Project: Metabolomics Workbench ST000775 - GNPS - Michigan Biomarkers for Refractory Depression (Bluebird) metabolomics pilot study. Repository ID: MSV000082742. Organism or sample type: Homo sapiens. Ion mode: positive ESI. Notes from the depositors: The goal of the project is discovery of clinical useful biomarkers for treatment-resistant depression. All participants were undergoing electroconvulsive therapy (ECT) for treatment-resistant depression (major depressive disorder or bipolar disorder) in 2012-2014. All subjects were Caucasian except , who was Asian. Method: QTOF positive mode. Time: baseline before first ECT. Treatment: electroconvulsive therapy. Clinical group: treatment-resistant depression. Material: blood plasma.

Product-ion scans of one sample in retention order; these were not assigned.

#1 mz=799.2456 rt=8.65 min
59.0628:7 217.0184:58 411.0475:100 587.0565:10 605.0746:33 781.0850:4 799.2478:82

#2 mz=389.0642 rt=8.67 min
116.9683:29 134.9785:4 152.9894:2 195.0364:100 371.0543:23 389.0639:7

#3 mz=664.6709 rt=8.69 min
59.0630:10 278.2844:14 279.2874:17 280.2943:8 496.2761:6 629.5378:8 629.5600:7 646.6411:100 647.5618:6 664.6639:66

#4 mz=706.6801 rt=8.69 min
59.0622:13 333.2787:2 339.2981:1 385.3447:5 630.6155:3 648.6245:2 671.5468:1 688.6536:1 689.5695:3 706.6813:100

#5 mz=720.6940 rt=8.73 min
59.0626:8 184.0731:3 317.2136:2 335.2213:2 369.3474:15 579.5325:33 605.5568:3 661.5339:1 703.5840:2 720.6921:100

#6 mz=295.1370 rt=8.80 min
116.9683:52 134.9793:6 152.9896:3 195.0350:100 196.0382:6 237.0824:99 295.1366:4

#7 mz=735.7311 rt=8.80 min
250.2530:13 264.2606:10 264.2747:6 282.2704:9 600.5857:8 617.4866:7 618.6196:100 636.5358:6 636.6300:30 735.7348:28

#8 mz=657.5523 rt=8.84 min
356.2864:10 383.3167:86 384.3206:100 411.3480:17 412.3498:19 439.3778:13 440.3876:26 524.4709:17 551.4991:16 552.5033:100

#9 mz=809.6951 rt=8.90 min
184.0729:53 385.2805:17 626.5538:19 626.5805:20 647.5549:14 749.5162:13 749.6149:100 750.5140:42 750.5691:92 792.6792:14

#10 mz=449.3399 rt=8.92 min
59.0619:100 195.0313:34 196.0420:21 196.0565:8 197.0416:40 255.0893:13 321.2126:32 328.9179:11 419.3243:25 449.3357:100

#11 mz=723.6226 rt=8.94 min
59.0630:14 323.2289:6 580.3608:9 608.5571:9 608.5894:6 663.4681:6 663.5205:9 706.4678:17 706.5056:75 723.6186:100

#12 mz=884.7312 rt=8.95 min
184.0746:3 573.4759:4 573.5048:2 587.4643:14 589.4841:6 597.4855:2 599.4999:5 613.4812:4 867.7047:18 884.7247:100

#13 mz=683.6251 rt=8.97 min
368.3341:44 383.3227:98 385.3506:58 386.3468:96 410.3374:91 578.5012:55 578.5301:39 623.3287:76 665.6533:78 683.6299:100

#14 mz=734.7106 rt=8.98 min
59.0628:11 184.0774:27 463.3737:13 478.4155:11 517.4327:11 573.4739:16 635.5465:13 635.6652:22 674.6379:23 734.7004:100

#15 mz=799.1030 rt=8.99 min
217.0181:61 393.0346:4 411.0475:100 587.0663:6 605.0759:30 799.1003:21

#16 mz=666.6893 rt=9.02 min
59.0621:33 278.2922:19 280.2939:11 311.2888:14 369.3489:57 630.6534:19 631.5449:33 631.5721:30 648.6571:100 649.4047:10

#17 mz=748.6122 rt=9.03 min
184.0754:4 364.2632:4 369.3513:11 369.3631:7 432.3513:20 432.3784:4 450.3564:8 492.3675:4 713.5935:4 748.6061:100

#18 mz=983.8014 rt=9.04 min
163.1432:3 307.2973:5 416.3589:4 417.3750:7 427.3605:5 429.3668:14 445.3711:100 503.4208:16 789.5991:6 983.8004:95

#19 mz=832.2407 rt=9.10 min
207.0316:2 221.0852:3 281.0488:7 341.0150:3 355.0682:22 415.0402:3 429.0927:5 489.0617:1 503.1113:2 832.2321:100

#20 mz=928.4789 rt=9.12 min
59.0627:2 629.4771:1 734.5935:1 843.4212:4 870.4095:3 870.4429:2 870.7120:1 893.7349:1 901.4710:15 928.4791:100

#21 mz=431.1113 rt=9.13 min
116.9684:18 134.9799:3 195.0360:71 237.0838:100 431.1137:8

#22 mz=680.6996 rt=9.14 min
369.3524:29 439.2032:5 495.2658:20 551.3264:22 607.3918:34 620.5083:28 638.5252:11 645.5604:8 663.4497:100 680.7025:16

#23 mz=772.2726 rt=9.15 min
184.0723:12 207.0321:12 221.0843:27 295.1040:15 369.1239:28 474.4592:16 474.4728:8 687.6535:17 754.6959:34 772.2794:100

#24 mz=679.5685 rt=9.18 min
243.1018:4 353.2172:5 507.3885:5 563.4645:5 565.4708:4 619.5066:50 637.5165:14 661.6699:30 661.6968:8 679.5675:100

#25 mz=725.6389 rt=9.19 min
59.0632:12 195.0374:2 542.4795:2 542.4969:1 542.5268:1 620.5103:1 665.9915:1 666.4938:3 707.7006:1 725.6375:100

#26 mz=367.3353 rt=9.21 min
59.0653:22 116.9678:17 145.1046:17 159.1147:26 220.9867:16 239.0051:18 263.0156:42 306.9783:22 309.0478:19 367.3363:100

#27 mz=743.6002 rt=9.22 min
59.0601:3 184.0741:11 470.3674:5 690.5175:8 708.5038:28 708.5341:6 708.6064:9 726.5316:7 726.6076:17 743.6058:100

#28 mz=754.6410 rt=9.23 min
381.3285:5 407.3402:13 455.3485:9 455.3697:6 481.3489:5 481.3898:9 696.6577:15 719.5803:21 719.6095:33 754.6326:100

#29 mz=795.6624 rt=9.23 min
59.0645:37 184.0750:100 367.2843:31 550.4902:57 551.5114:31 713.5854:65 733.5530:48 735.5637:26 736.5361:62 777.5601:36

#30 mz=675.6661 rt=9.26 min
360.3521:42 638.5800:4 640.6260:100 641.6941:6 642.0687:6 642.2864:13 642.4827:7 642.6723:6 658.6393:6 675.6638:8

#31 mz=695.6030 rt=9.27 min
360.3544:5 579.5358:2 580.5380:100 640.6302:11

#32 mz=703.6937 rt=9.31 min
184.0735:31 333.2067:5 335.2175:5 344.2609:4 591.5170:5 640.6232:5 680.6204:46 685.5323:5 685.5749:4 703.6946:100

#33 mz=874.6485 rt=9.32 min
195.0361:5 217.0182:50 575.5025:2 680.6213:100 874.6496:88

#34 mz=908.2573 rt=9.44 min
355.0716:6 357.0704:3 429.0872:6 430.0930:5 431.0850:7 597.4837:26 599.5009:25 611.4667:3 891.7084:11 908.2538:100

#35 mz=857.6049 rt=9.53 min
59.0638:4 195.0351:60 737.4536:4 762.4638:6 762.5096:5 762.5389:6 774.5312:5 792.5345:4 792.5715:5 857.6108:100

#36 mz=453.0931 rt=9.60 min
217.0185:31 259.0640:100 392.9967:6 453.0985:29

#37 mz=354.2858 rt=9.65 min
59.0509:15 87.0431:4 100.1156:5 103.0749:54 146.8726:7 175.1345:30 233.9879:10 294.0089:7 319.2614:6 354.2850:100

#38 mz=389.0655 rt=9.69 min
116.9683:31 134.9784:4 195.0367:100 371.0542:22 389.0642:5

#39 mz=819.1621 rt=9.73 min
519.4354:41 520.4461:80 521.4464:100 522.4590:25 546.4533:21 547.4527:20 600.5025:35 601.5058:65 801.6847:44 819.1675:51

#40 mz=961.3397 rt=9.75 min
59.0624:23 431.3102:23 457.3257:18 517.3430:17 649.5182:40 649.5385:22 650.5234:31 901.6644:13 925.8101:15 961.3506:100

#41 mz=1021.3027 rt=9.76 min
59.0633:5 100.1223:1 116.9669:1 184.0721:1 195.0363:13 196.0373:2 848.6899:1 859.6555:2 1021.3057:100

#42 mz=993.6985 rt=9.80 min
195.0350:72 647.4974:40 648.5125:100 672.5200:14 674.5093:11 696.5070:9 847.6777:10 848.7278:12 901.7040:18 976.7531:25

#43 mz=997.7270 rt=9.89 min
429.3730:100 430.3802:2 445.3661:8 915.6839:2 997.7365:54

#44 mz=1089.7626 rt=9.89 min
116.9711:5 195.0353:63 213.0247:5 237.0786:4 237.0879:9 873.6917:15 897.7014:3 925.7137:5 1029.6572:9 1089.7676:100

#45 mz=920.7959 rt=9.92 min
573.4860:37 574.4907:100 575.4943:87 598.4898:30 599.4945:39 601.5095:24 622.4869:32 623.4943:41 649.5098:31 903.7324:71

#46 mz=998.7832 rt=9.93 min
165.0900:5 195.0365:21 196.0390:5 221.0864:6 223.0827:7 429.3762:100 430.3755:69 445.3640:6 446.3729:10 998.7951:92

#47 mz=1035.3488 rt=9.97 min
59.0629:8 195.0346:13 949.7041:9 950.6911:9 950.7180:18 950.7555:14 975.6740:9 975.7021:18 976.6658:14 1035.3546:100

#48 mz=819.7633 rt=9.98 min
520.4447:41 521.4562:61 522.4604:100 545.4565:32 546.4600:64 548.4753:63 573.4882:33 574.4918:77 576.5065:41 602.5212:41

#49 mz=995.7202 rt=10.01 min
116.9681:6 195.0369:100 647.4896:7 648.5006:21 649.5238:37 650.5240:67 674.5145:6 849.7070:8 875.7165:15 978.7568:16

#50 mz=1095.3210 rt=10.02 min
195.0358:19 849.6914:17 899.7199:10 900.6930:25 900.7275:20 901.7175:50 925.7260:12 1029.8595:16 1051.6560:9 1095.3191:100

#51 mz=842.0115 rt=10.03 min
184.0757:29 509.4665:37 544.5389:28 547.4508:35 561.4973:100 575.5007:33 603.5450:30 742.9962:86 743.0498:53 788.7947:34

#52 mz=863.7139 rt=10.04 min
197.0806:83 237.1130:6 551.4966:10 552.5034:17 576.5027:6 667.6201:9 767.6000:5 830.7111:100 831.6652:9 845.6807:20

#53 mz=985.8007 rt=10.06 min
59.0633:4 639.5068:3 900.6714:2 900.7140:7 903.7343:11 925.6854:16 926.7311:9 927.7206:3 941.7318:2 985.7908:100

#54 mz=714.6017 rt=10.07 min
147.1174:4 161.1317:4 201.1632:2 259.2462:4 367.3363:23 369.3518:100 385.3416:12 579.4822:2 714.6008:38

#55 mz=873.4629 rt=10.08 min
574.4902:72 575.4955:100 576.5001:94 577.5085:64 578.5121:38 599.4936:59 600.4995:60 601.5086:44 602.5132:37 856.7378:83

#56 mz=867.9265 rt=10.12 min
561.4858:100 563.8068:25 564.8025:38 565.8099:22 573.4933:25 579.5217:20 587.5012:20 599.5128:93 611.8849:26 612.8849:17

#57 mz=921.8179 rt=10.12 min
311.2389:10 575.5045:77 576.5079:100 600.5095:12 622.4937:10 623.5052:19 624.5082:38 647.5055:20 648.5083:43 904.7496:44

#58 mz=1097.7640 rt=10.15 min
116.9690:5 195.0367:89 902.7194:7 903.7347:38 1097.7722:100

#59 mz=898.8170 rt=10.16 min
576.5071:22 577.5105:21 597.4847:16 598.4895:50 599.4973:73 600.5063:70 601.5110:93 602.5216:59 603.5249:65 881.7479:100

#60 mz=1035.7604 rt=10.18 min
116.9691:7 195.0361:100 841.6614:4 841.6992:4 901.6961:3 953.7213:4 953.7609:15 975.6869:5 977.7620:4 978.7614:7
